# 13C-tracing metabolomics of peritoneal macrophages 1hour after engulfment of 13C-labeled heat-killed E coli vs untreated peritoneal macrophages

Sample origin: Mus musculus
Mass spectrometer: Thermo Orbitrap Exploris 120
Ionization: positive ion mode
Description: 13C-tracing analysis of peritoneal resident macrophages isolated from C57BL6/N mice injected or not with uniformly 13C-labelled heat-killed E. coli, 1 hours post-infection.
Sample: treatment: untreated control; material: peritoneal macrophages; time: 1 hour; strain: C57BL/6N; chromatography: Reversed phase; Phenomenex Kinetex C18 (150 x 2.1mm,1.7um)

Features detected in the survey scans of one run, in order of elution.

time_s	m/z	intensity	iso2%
44	629.153	5.9e4	-
44	429.022	6.8e4	-
44	102.034	9.2e5	-
44	99.531	6.5e5	-
44	97.534	1.0e5	-
44	224.948	8.3e4	-
44	158.037	8.3e4	-
44	82.537	1.1e6	-
44	81.521	1.1e6	-
44	166.026	1.8e5	-
44	134.039	1.1e5	-
44	193.930	1.1e5	-
44	347.017	1.1e5	-
44	331.045	9.5e4	-
44	168.983	7.2e4	-
44	106.520	6.1e4	-
45	175.031	3.3e5	-
45	91.028	1.7e5	-
45	234.957	9.5e4	-
45	92.523	8.3e4	-
45	105.520	6.6e4	-
45	94.045	4.3e5	-
45	293.089	1.4e5	-
45	315.070	7.8e4	-
45	293.088	1.5e5	-
45	127.979	8.1e4	-
45	211.941	6.9e4	-
46	428.037	2.8e5	-
46	337.015	6.2e4	-
46	371.020	8.9e4	-
47	99.512	1.3e6	-
47	204.123	6.3e5	3
47	142.966	8.6e4	-
48	330.073	1.9e5	-
48	169.036	1.1e5	-
48	123.055	8.9e5	-
48	307.083	7.4e4	-
48	150.058	7.0e4	-
48	176.055	6.3e4	-
48	140.996	5.7e4	-
49	89.507	9.4e5	-
49	100.510	5.7e5	-
49	215.016	1.1e5	-
49	248.149	1.0e5	-
49	202.180	6.4e4	-
49	81.521	1.0e6	-
49	132.102	6.8e5	-
49	108.518	9.7e4	-
49	268.104	1.4e5	-
50	182.081	1.9e5	-
50	137.988	6.3e4	-
51	202.078	1.0e6	-
51	190.988	2.2e5	-
51	214.004	8.8e4	-
51	82.537	1.1e6	-
51	81.521	1.1e6	-
51	128.951	9.5e4	-
52	170.982	9.5e4	-
53	99.531	5.4e5	-
53	138.122	1.3e5	-
53	81.521	1.2e6	-
53	86.097	1.7e5	-
54	126.972	1.1e5	-
54	169.977	6.1e4	-
54	89.507	1.1e6	-
54	202.078	1.0e6	-
56	81.521	1.2e6	-
56	89.507	1.1e6	-
56	102.034	6.9e5	-
56	88.023	1.7e5	-
56	90.009	5.9e4	-
57	81.521	1.2e6	-
57	176.013	1.2e5	-
57	101.509	8.7e4	-
57	202.078	9.6e5	-
57	100.014	1.0e5	-
58	89.507	1.1e6	-
58	81.521	1.2e6	-
58	111.020	8.8e5	-
59	82.537	1.2e6	-
59	202.078	9.9e5	-
59	91.028	2.4e5	-
60	111.020	9.3e5	-
60	83.038	1.2e5	-
60	110.522	6.1e4	-
61	94.045	3.9e5	-
61	218.139	1.0e5	-
61	173.078	1.9e5	-
61	232.980	1.6e5	-
61	102.034	8.0e5	-
62	186.956	4.3e5	-
62	98.014	3.3e5	-
62	90.009	5.8e4	-
62	81.521	1.2e6	-
62	73.532	2.0e5	-
62	82.537	1.2e6	-
62	84.081	7.9e5	-
62	203.139	8.8e4	-
63	100.510	6.4e5	-
63	94.045	3.8e5	-
